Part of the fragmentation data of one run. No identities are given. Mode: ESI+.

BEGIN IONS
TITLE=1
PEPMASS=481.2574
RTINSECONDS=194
182.128 9
195.069 9
227.130 8
241.104 7
268.998 8
269.147 9
283.110 14
314.107 8
423.328 6
481.261 100
END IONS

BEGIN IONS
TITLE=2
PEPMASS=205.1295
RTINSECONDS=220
109.100 6
111.116 5
146.998 6
178.120 45
179.128 8
183.128 7
185.095 6
202.121 8
203.084 5
205.130 100
END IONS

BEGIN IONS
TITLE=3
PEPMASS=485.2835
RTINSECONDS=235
158.081 67
209.133 59
277.141 56
338.250 69
412.290 100
413.289 62
430.297 94
431.294 56
448.302 88
466.316 85
467.335 52
470.281 89
483.290 74
485.284 71
END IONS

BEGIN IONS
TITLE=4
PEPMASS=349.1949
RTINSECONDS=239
140.079 22
146.102 20
149.104 19
153.069 20
245.975 35
251.124 21
258.994 34
272.996 24
274.011 24
317.142 23
324.891 20
337.904 37
347.160 26
349.199 100
END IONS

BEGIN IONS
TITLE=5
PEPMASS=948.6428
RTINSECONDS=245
337.257 11
338.259 7
394.266 7
412.282 29
413.285 23
430.293 27
431.300 10
466.315 21
467.320 8
483.349 15
488.297 100
489.308 15
505.270 7
931.623 19
END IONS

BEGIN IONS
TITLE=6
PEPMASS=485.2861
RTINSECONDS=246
158.083 35
227.144 37
319.235 29
337.248 40
338.254 33
412.285 75
413.273 31
430.299 66
431.292 23
448.305 26
466.314 100
467.319 37
476.773 23
485.288 50
END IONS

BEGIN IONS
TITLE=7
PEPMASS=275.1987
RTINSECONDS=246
105.070 23
117.073 30
135.082 24
151.038 29
177.125 23
183.149 23
187.103 38
239.184 23
244.129 35
245.145 23
252.882 24
253.138 74
262.140 100
275.199 56
END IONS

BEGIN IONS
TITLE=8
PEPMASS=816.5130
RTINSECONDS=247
349.193 7
351.214 13
353.186 6
412.278 8
430.297 7
448.289 7
470.283 6
488.297 100
489.302 25
490.306 7
501.268 7
504.263 13
513.764 6
816.508 6
END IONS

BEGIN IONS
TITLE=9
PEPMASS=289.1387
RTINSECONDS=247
105.068 5
119.087 6
131.086 4
171.118 4
175.114 5
177.090 5
196.091 3
207.137 4
229.116 13
242.107 6
256.179 4
273.186 4
287.128 4
289.141 100
END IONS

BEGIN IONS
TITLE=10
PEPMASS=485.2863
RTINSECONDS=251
158.080 15
319.243 22
320.243 19
337.252 39
338.253 19
412.284 100
413.278 37
430.294 60
431.294 16
448.306 41
449.309 16
466.317 73
467.320 35
485.289 90
END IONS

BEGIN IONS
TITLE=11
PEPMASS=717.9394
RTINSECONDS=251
319.238 10
337.251 25
412.283 82
413.289 16
430.297 28
431.300 9
448.305 14
466.316 47
485.797 14
488.298 9
504.263 100
505.264 30
522.274 10
717.946 45
END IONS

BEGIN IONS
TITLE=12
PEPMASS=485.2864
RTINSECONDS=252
158.085 29
159.117 49
200.152 28
209.128 31
213.164 30
337.250 65
412.284 100
413.282 26
430.292 59
448.307 64
466.319 90
467.323 35
470.290 32
485.289 56
END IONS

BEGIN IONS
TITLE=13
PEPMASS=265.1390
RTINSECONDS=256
107.083 9
109.096 8
119.085 6
133.101 6
135.079 8
137.058 8
137.097 9
145.099 7
147.114 10
170.116 8
229.082 6
246.185 7
263.163 25
265.141 100
END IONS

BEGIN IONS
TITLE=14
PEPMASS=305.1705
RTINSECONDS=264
75.994 4
117.072 4
133.100 4
137.061 6
149.095 5
155.104 8
162.945 5
165.082 5
166.077 4
196.080 3
215.019 4
265.077 3
285.074 4
305.172 100
END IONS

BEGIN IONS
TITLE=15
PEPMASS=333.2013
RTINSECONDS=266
109.100 5
119.083 7
149.095 6
157.100 8
172.121 4
175.110 4
199.112 5
215.142 7
223.122 4
241.129 5
259.145 6
271.131 5
331.187 55
333.204 100
END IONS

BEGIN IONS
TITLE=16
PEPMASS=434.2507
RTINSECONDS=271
128.073 10
138.090 14
142.085 8
143.085 10
166.086 10
170.117 8
198.113 100
199.114 22
201.128 8
212.130 10
233.158 8
367.176 8
432.278 10
434.254 86
END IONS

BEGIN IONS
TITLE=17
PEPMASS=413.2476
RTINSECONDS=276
109.106 6
119.087 20
146.105 6
150.969 7
171.115 11
173.093 9
192.095 7
201.093 6
212.083 7
287.167 6
326.179 9
395.721 6
411.308 10
413.250 100
END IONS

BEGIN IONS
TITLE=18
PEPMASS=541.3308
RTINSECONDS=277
100.111 6
129.049 8
233.085 7
244.278 6
273.187 6
325.157 21
331.184 9
335.229 13
336.226 8
374.209 7
397.254 6
539.287 8
539.354 22
541.334 100
END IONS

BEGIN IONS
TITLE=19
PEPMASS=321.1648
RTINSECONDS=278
105.071 11
109.060 12
117.064 11
121.064 10
145.101 11
151.114 9
157.100 17
161.091 8
173.128 10
175.111 11
249.145 14
267.090 10
319.189 16
321.167 100
END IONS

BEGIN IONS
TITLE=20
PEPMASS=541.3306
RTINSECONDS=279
143.068 9
155.080 8
225.102 9
241.192 8
322.162 9
325.159 20
335.229 19
347.189 9
348.153 9
351.203 9
367.169 12
419.281 8
539.353 35
541.334 100
END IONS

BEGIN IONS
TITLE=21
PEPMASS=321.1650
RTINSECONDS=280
120.089 3
126.057 3
133.101 4
134.104 3
139.111 3
143.046 3
159.121 4
172.089 4
175.113 3
181.092 3
281.142 3
303.236 4
319.189 8
321.168 100
END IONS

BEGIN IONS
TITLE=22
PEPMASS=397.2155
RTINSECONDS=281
109.103 8
117.068 10
123.041 8
173.127 8
183.120 8
221.190 9
229.118 18
315.195 10
349.680 9
367.182 10
375.172 8
394.218 7
395.170 11
397.219 100
END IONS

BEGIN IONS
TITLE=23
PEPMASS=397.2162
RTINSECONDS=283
109.101 16
119.087 8
121.100 5
137.061 9
137.094 5
173.134 7
205.131 6
227.142 5
269.945 5
327.089 5
339.234 5
372.170 5
395.203 7
397.218 100
END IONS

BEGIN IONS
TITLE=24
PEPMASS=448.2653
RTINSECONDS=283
110.058 10
137.091 12
142.083 19
156.097 11
158.104 9
161.094 12
163.107 11
166.083 17
184.097 41
212.128 77
213.127 29
383.181 9
445.244 11
448.265 100
END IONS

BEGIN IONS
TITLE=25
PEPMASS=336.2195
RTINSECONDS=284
105.066 14
122.108 8
147.115 7
150.035 12
173.132 8
207.140 15
235.133 14
289.198 15
290.184 10
317.213 8
321.227 8
334.161 12
334.204 100
336.221 77
END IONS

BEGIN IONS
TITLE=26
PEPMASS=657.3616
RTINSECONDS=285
249.082 40
253.076 27
265.072 31
267.092 26
283.084 20
285.102 20
331.184 24
333.205 25
335.219 22
349.196 100
351.181 29
365.165 18
367.178 31
657.365 50
END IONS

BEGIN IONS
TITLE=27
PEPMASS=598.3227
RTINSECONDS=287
145.101 6
163.102 7
249.078 6
275.188 8
284.162 8
285.161 8
287.159 10
289.140 13
331.189 39
333.203 100
334.205 17
335.218 41
431.302 7
598.326 19
END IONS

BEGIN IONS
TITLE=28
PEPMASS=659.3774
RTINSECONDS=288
249.080 40
265.075 34
267.088 64
333.204 76
334.208 28
349.167 61
349.198 100
350.205 28
367.177 40
368.181 30
369.194 50
657.368 31
657.405 29
659.379 89
END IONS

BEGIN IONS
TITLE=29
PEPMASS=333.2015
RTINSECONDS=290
105.069 2
107.084 2
143.087 2
145.103 3
149.098 3
169.110 3
183.083 2
183.113 2
213.164 2
237.166 2
255.175 4
315.193 2
331.189 7
333.204 100
END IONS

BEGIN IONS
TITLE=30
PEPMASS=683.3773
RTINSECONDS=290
333.204 32
334.204 23
335.219 36
349.199 14
369.197 12
371.181 100
372.186 28
375.213 27
376.215 19
377.238 19
379.253 14
391.177 13
437.188 12
683.368 13
END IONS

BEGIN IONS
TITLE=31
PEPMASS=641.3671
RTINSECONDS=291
221.108 2
267.095 2
289.181 2
316.191 2
331.185 12
333.204 100
334.206 19
335.219 22
336.222 2
347.212 2
367.180 4
371.170 2
END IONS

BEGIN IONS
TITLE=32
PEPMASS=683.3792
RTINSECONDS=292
275.091 16
293.102 16
333.203 45
334.203 21
335.219 23
355.188 18
357.207 21
359.220 14
371.185 100
372.183 20
373.170 19
375.253 16
377.230 26
683.385 15
END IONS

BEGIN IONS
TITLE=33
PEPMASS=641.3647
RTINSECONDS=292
219.098 3
267.089 3
329.200 3
330.170 3
331.187 10
333.203 100
334.206 16
335.217 22
349.162 2
349.196 5
351.183 3
369.199 3
375.190 3
641.368 3
END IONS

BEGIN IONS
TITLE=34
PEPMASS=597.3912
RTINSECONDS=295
167.068 6
182.023 7
237.101 11
267.120 6
284.161 30
287.164 14
333.203 100
334.208 22
335.216 42
336.221 15
337.229 6
341.215 7
355.187 9
597.392 20
END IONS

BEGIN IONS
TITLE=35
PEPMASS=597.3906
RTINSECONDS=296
142.118 6
176.104 7
227.157 6
284.162 14
286.183 11
287.160 13
331.180 7
333.204 100
334.206 36
335.218 36
336.218 13
339.147 7
403.066 6
597.392 20
END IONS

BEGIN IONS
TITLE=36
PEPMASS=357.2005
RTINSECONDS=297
93.070 8
121.103 8
147.116 11
153.021 10
191.205 9
195.139 9
204.085 9
219.068 8
260.047 8
287.237 11
309.704 8
329.066 14
355.186 36
357.201 100
END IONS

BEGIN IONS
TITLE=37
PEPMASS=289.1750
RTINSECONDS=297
133.098 29
145.100 23
147.115 34
157.100 26
159.117 28
171.114 20
173.133 31
187.146 20
199.149 21
229.192 63
269.227 100
270.231 31
287.160 35
287.236 25
END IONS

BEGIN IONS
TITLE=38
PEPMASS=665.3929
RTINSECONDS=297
283.086 6
333.203 100
334.206 17
335.221 11
349.169 10
351.172 8
353.166 7
355.186 51
356.188 17
357.203 77
358.202 26
359.219 27
662.411 9
663.394 8
END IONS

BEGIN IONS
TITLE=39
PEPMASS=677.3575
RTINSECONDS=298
265.054 32
269.047 19
315.189 25
333.202 100
334.210 25
363.209 19
365.144 38
365.191 23
367.147 31
367.245 32
369.136 25
371.180 65
675.358 43
677.356 43
END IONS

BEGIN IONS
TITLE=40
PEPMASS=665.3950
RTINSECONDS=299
187.042 4
241.080 5
333.203 100
334.204 17
335.216 11
350.197 5
353.166 6
355.185 58
356.190 5
357.202 69
358.205 16
359.219 19
662.392 11
663.395 8
END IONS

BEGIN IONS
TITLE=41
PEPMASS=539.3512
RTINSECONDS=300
123.120 7
155.064 14
180.136 10
193.082 15
231.170 9
325.162 60
327.169 8
335.234 10
336.228 11
381.187 7
437.849 7
537.302 9
537.377 9
539.354 100
END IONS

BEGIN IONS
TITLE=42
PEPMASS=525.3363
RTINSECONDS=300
137.056 5
139.036 7
142.087 10
262.180 9
285.094 8
295.150 5
299.200 5
325.157 12
326.167 13
349.174 7
483.291 7
523.334 7
523.369 7
525.337 100
END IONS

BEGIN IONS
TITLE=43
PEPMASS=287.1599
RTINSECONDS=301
135.111 4
145.098 6
149.096 5
171.120 5
189.125 4
199.154 9
229.186 4
241.194 4
245.105 5
251.203 5
269.194 10
280.169 5
285.174 9
287.162 100
END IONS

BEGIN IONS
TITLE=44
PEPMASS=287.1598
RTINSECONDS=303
107.085 3
131.845 4
157.098 3
161.093 3
173.129 4
175.147 3
196.114 3
227.178 4
251.197 5
252.203 3
269.225 3
285.160 8
285.236 5
287.162 100
END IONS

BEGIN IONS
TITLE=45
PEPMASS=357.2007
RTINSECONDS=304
135.119 8
141.067 8
168.061 8
181.104 10
193.105 8
202.073 8
209.110 8
277.150 8
295.160 10
297.148 10
329.074 8
355.121 9
355.186 60
357.202 100
END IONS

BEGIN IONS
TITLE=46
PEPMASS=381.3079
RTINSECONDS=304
107.082 9
126.123 11
129.066 11
171.112 14
182.074 10
225.196 11
254.217 10
255.062 9
284.162 13
313.169 12
363.304 40
364.301 26
379.242 50
381.311 100
END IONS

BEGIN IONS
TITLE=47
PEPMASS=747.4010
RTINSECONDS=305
276.043 7
333.201 12
355.184 11
371.181 13
372.187 9
392.247 8
393.264 7
403.258 10
437.195 100
438.198 42
439.203 14
440.257 7
441.266 7
551.272 7
END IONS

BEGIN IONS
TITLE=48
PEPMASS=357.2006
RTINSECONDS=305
109.102 7
123.071 6
127.108 6
135.082 11
153.067 6
168.091 6
193.019 6
199.114 8
257.116 6
295.167 10
337.183 7
341.216 8
355.187 61
357.203 100
END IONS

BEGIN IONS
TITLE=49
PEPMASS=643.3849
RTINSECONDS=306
269.101 18
305.201 10
322.233 9
333.204 72
334.205 18
335.217 100
336.222 15
349.193 14
351.184 9
355.186 10
367.174 11
369.192 9
641.339 13
643.390 9
END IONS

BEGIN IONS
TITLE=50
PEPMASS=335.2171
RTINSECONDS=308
95.083 2
117.070 2
119.085 2
121.063 3
131.085 2
161.131 2
175.117 3
207.135 3
299.201 3
299.242 2
303.162 3
319.230 3
333.202 15
335.219 100
END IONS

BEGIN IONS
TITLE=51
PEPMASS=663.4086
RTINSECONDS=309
251.093 23
255.089 20
267.092 20
269.107 24
285.097 22
335.219 61
336.219 18
349.198 73
350.201 23
351.183 26
357.206 15
369.193 47
370.192 14
663.412 100
END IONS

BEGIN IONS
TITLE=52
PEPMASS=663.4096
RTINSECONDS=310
251.098 18
255.089 15
267.091 15
269.107 31
285.100 34
335.218 66
336.219 20
349.197 67
350.199 13
351.184 36
353.174 13
357.203 24
369.195 35
663.414 100
END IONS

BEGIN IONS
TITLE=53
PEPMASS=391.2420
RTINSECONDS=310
129.067 9
149.021 8
199.104 9
235.120 7
236.034 9
251.093 9
255.090 8
267.095 7
269.107 8
287.119 7
291.194 9
369.193 16
389.272 7
391.247 100
END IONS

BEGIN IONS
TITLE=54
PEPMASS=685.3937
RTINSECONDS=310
275.092 22
291.092 21
309.101 18
335.219 47
336.225 18
349.197 23
355.156 19
357.204 48
371.181 28
373.170 30
375.214 45
375.251 23
683.380 19
685.397 100
END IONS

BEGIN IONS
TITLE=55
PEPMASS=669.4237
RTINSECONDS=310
291.111 2
333.204 3
335.219 56
336.221 14
355.185 3
357.203 100
358.207 18
359.218 10
360.222 3
END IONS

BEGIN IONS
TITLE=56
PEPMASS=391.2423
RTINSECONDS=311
107.083 6
145.097 6
149.025 5
159.116 6
203.021 5
239.096 7
251.099 5
267.181 6
287.119 9
351.181 7
352.186 6
369.195 11
388.248 6
391.246 100
END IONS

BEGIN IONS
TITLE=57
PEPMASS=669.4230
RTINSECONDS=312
331.182 5
333.206 6
335.218 55
336.220 19
337.238 10
339.188 6
349.194 9
357.204 100
358.207 21
359.221 17
373.172 6
375.203 5
376.224 5
379.179 6
END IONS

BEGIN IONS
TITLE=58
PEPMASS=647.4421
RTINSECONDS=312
233.094 7
307.221 6
333.204 18
334.211 5
335.219 100
336.224 33
337.225 6
354.173 6
355.188 6
357.204 41
358.209 6
369.198 9
370.200 6
645.437 8
END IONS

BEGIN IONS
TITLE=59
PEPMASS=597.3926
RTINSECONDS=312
284.163 33
289.180 12
331.153 9
333.204 9
335.219 62
336.219 15
351.189 11
357.206 11
381.267 8
383.240 19
441.283 27
442.286 14
455.296 21
597.396 100
END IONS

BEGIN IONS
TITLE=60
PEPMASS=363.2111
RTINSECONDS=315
74.072 7
109.066 6
110.104 7
152.142 7
175.156 9
183.118 7
188.045 8
193.099 7
215.141 8
262.180 7
313.190 8
360.229 8
361.235 35
363.215 100
END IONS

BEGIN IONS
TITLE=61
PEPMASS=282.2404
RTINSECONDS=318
123.080 35
133.068 27
137.069 28
144.083 29
145.101 29
146.108 31
183.119 30
199.144 54
207.110 30
209.139 36
220.215 43
237.219 55
266.255 28
282.242 100
END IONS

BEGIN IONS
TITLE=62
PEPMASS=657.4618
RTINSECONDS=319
322.234 11
333.211 6
334.203 5
335.218 100
336.222 22
337.227 5
339.163 5
345.238 50
346.241 14
347.217 5
349.199 17
371.219 5
424.090 8
655.449 11
END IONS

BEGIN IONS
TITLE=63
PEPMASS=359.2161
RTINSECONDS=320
59.063 8
128.066 10
129.067 15
137.971 8
223.152 8
248.116 9
257.090 8
259.221 8
261.149 11
341.246 7
343.224 9
348.220 10
357.203 59
359.219 100
END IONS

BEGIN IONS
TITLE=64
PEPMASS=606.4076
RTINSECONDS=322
253.059 6
284.162 100
285.165 12
311.160 6
313.145 7
315.191 31
316.198 7
317.207 6
345.240 86
346.143 7
346.242 20
347.251 6
349.196 22
350.205 6
END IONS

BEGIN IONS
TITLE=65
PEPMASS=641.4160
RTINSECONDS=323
182.026 13
315.191 11
316.201 12
317.209 19
322.236 11
330.121 12
345.240 100
346.241 49
347.245 12
349.125 11
349.198 35
350.198 10
639.422 13
641.423 34
END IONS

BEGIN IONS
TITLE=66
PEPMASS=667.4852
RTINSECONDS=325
261.080 8
315.171 7
315.191 10
341.211 7
345.239 100
346.243 31
349.195 44
359.254 13
373.191 12
375.202 9
375.238 12
377.264 21
378.240 8
379.242 8
END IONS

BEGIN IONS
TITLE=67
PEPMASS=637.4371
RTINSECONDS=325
297.180 3
315.193 31
316.197 8
317.202 4
329.118 11
331.123 4
345.240 100
346.243 19
347.129 3
347.244 4
348.127 4
349.135 5
349.199 11
350.203 3
END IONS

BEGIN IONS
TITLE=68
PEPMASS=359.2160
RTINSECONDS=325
110.104 6
117.079 7
129.054 5
131.086 7
141.079 7
147.111 6
163.061 6
199.110 6
297.183 8
315.189 9
339.159 6
357.202 13
357.234 15
359.219 100
END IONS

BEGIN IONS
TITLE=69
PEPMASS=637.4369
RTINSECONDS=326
281.086 3
315.192 36
316.195 7
317.201 5
327.118 4
329.120 11
341.208 4
342.209 6
343.222 3
345.240 100
346.244 26
347.126 3
347.248 5
349.198 21
END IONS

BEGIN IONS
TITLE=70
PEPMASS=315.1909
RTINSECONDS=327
107.086 5
135.119 4
145.062 4
149.021 4
167.078 5
183.116 4
185.133 5
257.141 3
295.223 5
297.182 11
298.188 8
299.198 6
313.173 4
315.192 100
END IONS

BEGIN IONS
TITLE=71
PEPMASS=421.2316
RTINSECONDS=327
105.068 6
163.028 9
233.117 8
267.135 6
274.138 6
349.181 6
363.188 6
375.197 6
384.183 9
407.260 8
419.232 6
421.232 100
END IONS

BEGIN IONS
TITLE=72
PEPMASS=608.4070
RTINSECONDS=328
289.176 12
314.147 8
315.192 63
316.193 12
317.207 25
331.158 8
345.239 38
346.239 14
349.198 57
454.137 9
576.386 11
578.409 10
606.379 8
608.412 100
END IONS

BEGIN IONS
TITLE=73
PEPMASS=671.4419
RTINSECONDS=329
277.180 4
345.239 10
346.244 6
349.199 100
350.202 18
393.191 3
668.472 3
END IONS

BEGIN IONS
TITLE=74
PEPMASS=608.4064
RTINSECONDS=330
188.996 6
271.155 7
284.160 9
299.202 11
315.193 41
316.200 9
317.205 20
345.239 22
346.242 14
349.196 38
351.188 8
441.273 7
578.395 14
608.412 100
END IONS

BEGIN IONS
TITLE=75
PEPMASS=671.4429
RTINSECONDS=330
277.177 4
295.192 3
327.218 2
345.241 10
346.243 3
349.199 100
350.201 16
351.208 4
END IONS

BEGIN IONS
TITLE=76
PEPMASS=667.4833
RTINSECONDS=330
124.148 4
277.185 4
316.193 8
327.217 11
345.240 73
346.241 12
347.219 6
347.244 8
349.200 100
350.202 18
373.231 6
375.177 4
377.233 5
387.258 4
END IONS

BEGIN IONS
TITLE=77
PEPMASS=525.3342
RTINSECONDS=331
147.078 7
155.068 9
173.106 8
184.098 7
217.130 5
257.281 8
269.199 5
323.234 5
325.161 32
326.163 5
390.178 5
429.251 5
525.339 100
END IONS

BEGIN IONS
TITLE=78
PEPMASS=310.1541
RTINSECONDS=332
105.943 6
107.085 8
117.978 6
122.099 5
127.030 6
164.106 7
231.152 6
275.198 7
280.146 6
291.124 6
291.201 7
292.146 8
293.210 34
310.157 100
END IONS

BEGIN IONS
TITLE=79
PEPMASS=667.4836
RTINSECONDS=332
315.192 9
333.201 7
345.239 100
346.242 24
347.217 6
347.246 8
349.198 46
350.197 15
359.217 15
371.181 7
375.187 9
375.253 6
377.257 8
667.484 8
END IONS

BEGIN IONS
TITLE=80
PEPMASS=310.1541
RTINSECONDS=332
93.066 6
109.102 8
131.084 9
133.106 6
164.104 14
193.121 6
202.081 6
238.099 10
275.198 7
277.213 6
293.161 7
293.211 26
294.216 15
310.156 100
END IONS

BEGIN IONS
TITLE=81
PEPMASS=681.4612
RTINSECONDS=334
313.185 9
315.197 16
327.230 63
345.239 33
349.268 15
357.179 11
359.219 100
360.222 18
361.233 13
363.214 13
387.250 42
388.257 14
393.259 22
417.142 14
END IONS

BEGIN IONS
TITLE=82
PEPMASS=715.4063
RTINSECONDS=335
295.161 8
313.190 8
315.126 10
317.213 11
345.249 9
349.273 16
359.217 11
373.217 8
392.236 9
393.260 100
394.267 26
395.277 18
713.475 17
715.415 20
END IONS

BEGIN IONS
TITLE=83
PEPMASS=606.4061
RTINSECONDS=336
154.015 7
171.006 6
284.159 30
285.161 7
315.191 46
316.201 11
332.372 7
345.241 100
346.243 22
349.263 11
351.220 6
464.314 7
569.464 6
603.406 10
END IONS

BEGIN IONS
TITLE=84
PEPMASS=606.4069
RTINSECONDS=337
205.085 5
284.161 31
315.190 37
316.195 8
317.213 5
325.162 6
345.238 100
346.245 19
347.212 5
347.248 14
349.280 7
540.367 5
END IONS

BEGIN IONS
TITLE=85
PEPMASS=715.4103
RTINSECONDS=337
302.149 9
327.223 13
339.194 9
389.256 12
393.260 100
394.264 25
395.276 18
396.281 14
399.207 14
407.240 9
411.261 10
421.252 8
638.384 9
713.482 41
END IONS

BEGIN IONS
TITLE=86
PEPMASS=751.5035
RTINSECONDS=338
301.214 10
327.229 100
328.228 24
345.238 10
382.252 10
385.239 9
387.249 60
388.254 10
389.253 10
390.065 8
393.259 10
408.266 7
439.165 9
567.253 10
END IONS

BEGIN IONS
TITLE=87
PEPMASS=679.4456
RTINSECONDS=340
315.192 44
316.200 6
317.209 16
327.228 100
328.234 28
345.239 30
346.243 7
357.164 8
357.232 7
359.219 77
360.222 25
361.234 10
387.250 65
388.256 32
END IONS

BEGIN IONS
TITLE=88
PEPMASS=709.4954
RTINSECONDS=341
327.229 91
328.232 25
329.235 3
345.239 100
346.242 22
347.243 3
385.237 8
386.236 3
387.251 76
388.254 18
389.264 6
390.258 3
393.264 4
709.499 6
END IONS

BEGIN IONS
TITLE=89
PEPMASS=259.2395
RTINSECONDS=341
119.087 15
121.100 19
123.114 19
134.035 17
135.115 20
137.132 15
147.116 24
149.133 22
161.090 18
189.165 18
203.178 25
207.124 29
217.193 13
259.241 100
END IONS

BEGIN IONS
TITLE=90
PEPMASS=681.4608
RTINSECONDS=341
315.190 24
316.193 8
327.228 60
328.232 8
345.237 30
346.246 10
359.220 100
360.223 21
361.232 13
363.213 8
363.247 8
387.248 48
388.251 19
389.261 8
END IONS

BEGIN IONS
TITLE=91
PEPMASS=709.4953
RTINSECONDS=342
327.229 100
328.233 25
329.235 2
345.240 96
346.244 16
384.217 3
385.236 5
387.251 84
388.252 27
389.262 3
390.260 3
391.252 3
393.256 4
709.501 9
END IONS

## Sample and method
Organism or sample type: Cyanobacteria
Acquired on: maXis
Preparation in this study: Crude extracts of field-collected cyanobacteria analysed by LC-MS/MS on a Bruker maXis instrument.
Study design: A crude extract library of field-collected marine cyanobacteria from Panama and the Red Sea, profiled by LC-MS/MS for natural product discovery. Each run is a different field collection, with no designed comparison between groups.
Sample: method: maXis LC-MS/MS; material: field-collected marine cyanobacteria crude extract
Title: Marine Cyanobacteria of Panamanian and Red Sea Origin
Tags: cyanobacteria
